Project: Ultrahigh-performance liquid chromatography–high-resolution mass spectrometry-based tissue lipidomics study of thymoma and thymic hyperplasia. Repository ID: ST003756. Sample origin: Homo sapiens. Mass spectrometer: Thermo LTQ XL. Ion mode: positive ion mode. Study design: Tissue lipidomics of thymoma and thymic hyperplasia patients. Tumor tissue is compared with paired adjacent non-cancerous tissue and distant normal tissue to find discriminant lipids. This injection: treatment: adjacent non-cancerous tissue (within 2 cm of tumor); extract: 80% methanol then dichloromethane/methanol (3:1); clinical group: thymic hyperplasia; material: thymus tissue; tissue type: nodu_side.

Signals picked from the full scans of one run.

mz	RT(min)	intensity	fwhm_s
126.054	3.12	7.3e3	109
112.075	3.12	6.3e3	57
104.070	3.14	1.9e4	321
196.814	3.14	4.7e3	20
132.101	3.18	6.3e4	98
596.221	3.20	3.0e4	9
670.466	3.20	2.8e4	11
624.252	3.20	1.2e4	9
642.433	3.20	6.7e3	12
109.075	3.22	6.0e3	175
580.513	3.26	7.3e3	8
131.117	3.26	5.5e3	142
134.986	3.28	1.0e4	97
187.126	3.30	5.2e3	81
195.122	3.32	1.5e4	141
698.496	3.32	8.0e3	11
536.501	3.34	2.2e4	20
144.981	3.34	3.9e3	12
324.216	3.38	2.8e4	82
516.424	3.40	2.6e4	11
196.810	3.40	4.2e3	7
488.392	3.40	3.8e3	12
434.374	3.42	3.9e4	12
415.356	3.42	1.6e4	10
433.366	3.42	1.1e4	8
102.128	3.44	5.7e3	17
139.050	3.44	4.1e3	43
157.133	3.50	1.6e4	230
143.154	3.52	2.0e4	143
125.107	3.54	2.4e4	312
150.112	3.54	6.3e3	37
194.060	3.58	5.6e3	166
196.811	3.67	6.9e3	9
640.193	3.69	3.8e4	15
196.808	3.69	7.3e3	22
639.565	3.69	5.3e3	9
553.194	3.69	5.1e3	10
536.486	3.69	5.1e3	10
580.226	3.69	4.5e3	10
552.194	3.71	1.6e4	10
196.805	3.73	6.0e3	7
198.697	3.73	3.9e3	20
556.527	3.74	1.1e4	12
665.636	3.74	7.0e3	10
166.152	3.74	3.9e3	12
198.694	3.76	4.8e3	15
616.154	3.76	4.2e3	16
664.658	3.78	6.2e3	9
664.549	3.78	6.0e3	11
664.631	3.80	1.5e4	12
665.585	3.80	6.3e3	6
194.117	3.82	3.8e3	32
116.143	3.85	3.3e4	120
116.106	3.85	2.5e4	268
330.336	3.87	2.5e4	185
624.161	3.87	7.5e3	11
541.434	3.87	3.9e3	9
185.164	3.89	1.0e4	220
114.110	3.93	7.5e3	137
530.345	3.95	1.7e4	177
690.615	3.97	4.7e3	9
726.527	3.99	5.2e3	11
670.466	4.01	4.9e4	7
184.180	4.03	2.7e4	230
141.113	4.03	1.2e4	149
804.262	4.07	5.0e4	7
492.459	4.09	6.0e3	8
294.981	4.14	5.8e3	73
832.237	4.14	4.0e3	11
121.122	4.16	6.8e4	157
556.528	4.16	5.1e4	8
447.382	4.16	2.4e4	7
388.392	4.22	3.9e3	153
139.122	4.24	3.9e4	179
504.438	4.26	1.2e4	8
358.367	4.34	2.4e4	170
802.592	4.36	9.9e3	9
171.149	4.38	4.0e4	191
652.599	4.40	7.5e3	7
512.443	4.40	5.0e3	11
513.530	4.40	4.6e3	9
528.532	4.41	1.9e4	8
800.576	4.41	5.1e3	9
128.127	4.43	5.0e3	10
513.540	4.43	3.7e3	9
359.370	4.45	3.7e3	115
512.536	4.47	8.3e3	12
196.811	4.47	6.0e3	17
198.690	4.47	4.5e3	18
273.493	4.47	4.2e3	36
512.515	4.49	2.7e4	12
513.492	4.49	1.5e4	9
171.149	4.50	4.0e4	157
470.418	4.50	5.9e3	40
554.548	4.50	5.8e3	10
654.542	4.52	5.4e3	8
430.406	4.54	1.5e4	75
385.349	4.54	4.7e3	20
754.535	4.58	1.5e4	12
804.550	4.60	2.7e4	9
457.434	4.60	4.0e3	74
437.344	4.64	2.0e4	97
678.563	4.64	6.7e3	9
662.584	4.64	6.2e3	8
636.567	4.64	3.7e3	10
132.101	4.65	6.2e4	16
182.165	4.65	1.0e4	199
654.563	4.67	8.0e3	10
698.496	4.69	1.8e4	8
670.464	4.69	7.8e3	7
464.371	4.69	5.3e3	105
670.239	4.73	2.1e4	8
698.269	4.73	7.4e3	8
145.169	4.75	6.1e4	107
212.149	4.75	6.8e3	144
496.505	4.75	5.5e3	7
652.548	4.75	5.4e3	35
531.348	4.77	5.3e3	64
726.526	4.79	7.0e3	7
800.575	4.79	4.3e3	12
544.455	4.81	7.1e4	8
680.579	4.81	6.0e3	12
416.371	4.81	5.2e3	45
854.566	4.83	5.2e3	9
516.423	4.85	2.6e4	55
554.475	4.87	3.7e3	8
714.210	4.89	1.6e4	16
102.128	4.89	6.1e3	9
139.122	4.91	3.6e4	132
548.516	4.91	1.9e4	7
196.807	4.91	4.8e3	7
698.179	4.98	7.3e3	10
562.565	4.98	4.4e3	6
826.591	4.98	4.0e3	14
325.219	5.00	4.3e3	92
686.553	5.02	8.2e3	9
655.567	5.04	4.0e3	14
574.532	5.06	1.5e4	7
692.631	5.06	1.1e4	8
680.594	5.06	1.1e4	10
678.504	5.06	5.7e3	10
584.558	5.10	1.4e4	8
710.583	5.10	4.9e3	9
626.213	5.14	1.7e4	7
526.516	5.14	1.0e4	10
654.244	5.14	8.2e3	9
754.535	5.17	1.4e4	8
704.519	5.17	1.3e4	13
210.196	5.17	5.0e3	243
680.580	5.19	5.2e3	8
658.622	5.19	4.0e3	55
830.567	5.21	4.6e4	16
151.096	5.27	7.2e3	102
103.130	5.29	2.2e4	268
103.122	5.31	7.9e3	80
111.091	5.35	7.1e4	52
698.496	5.35	3.1e4	9
167.154	5.35	5.1e3	16
754.556	5.35	3.7e3	7
850.248	5.37	4.3e4	7
878.279	5.37	2.7e4	7
369.351	5.42	7.0e4	5
1153.717	5.42	1.2e4	6
386.376	5.42	6.5e3	3
821.577	5.42	5.1e3	9
745.545	5.42	3.8e3	12
795.562	5.44	1.9e4	14
856.581	5.44	9.4e3	16
490.291	5.44	6.5e3	21
488.392	5.44	5.9e3	39
196.805	5.44	5.6e3	8
826.592	5.46	9.4e3	8
773.568	5.46	3.8e3	18
116.143	5.48	4.0e4	186
578.475	5.48	5.4e3	11
514.290	5.48	3.8e3	12
146.165	5.50	1.5e4	15
628.549	5.50	9.1e3	9
656.580	5.50	8.7e3	9
510.485	5.50	8.6e3	11
307.054	5.50	4.3e3	10
384.346	5.52	3.9e4	25
384.934	5.52	2.1e4	12
265.008	5.52	1.6e4	14
272.937	5.52	8.6e3	8
406.915	5.52	6.4e3	10
356.939	5.52	6.0e3	18
122.080	5.52	4.9e3	7
808.509	5.52	4.1e3	13
677.557	5.53	2.0e4	11
788.520	5.53	1.3e4	14
338.341	5.53	1.1e4	9
487.037	5.53	1.0e4	13
378.999	5.53	1.0e4	14
238.094	5.53	9.3e3	58
283.018	5.53	8.8e3	13
196.809	5.53	8.2e3	10
224.956	5.53	5.6e3	7
273.493	5.53	5.4e3	13
318.942	5.53	4.8e3	13
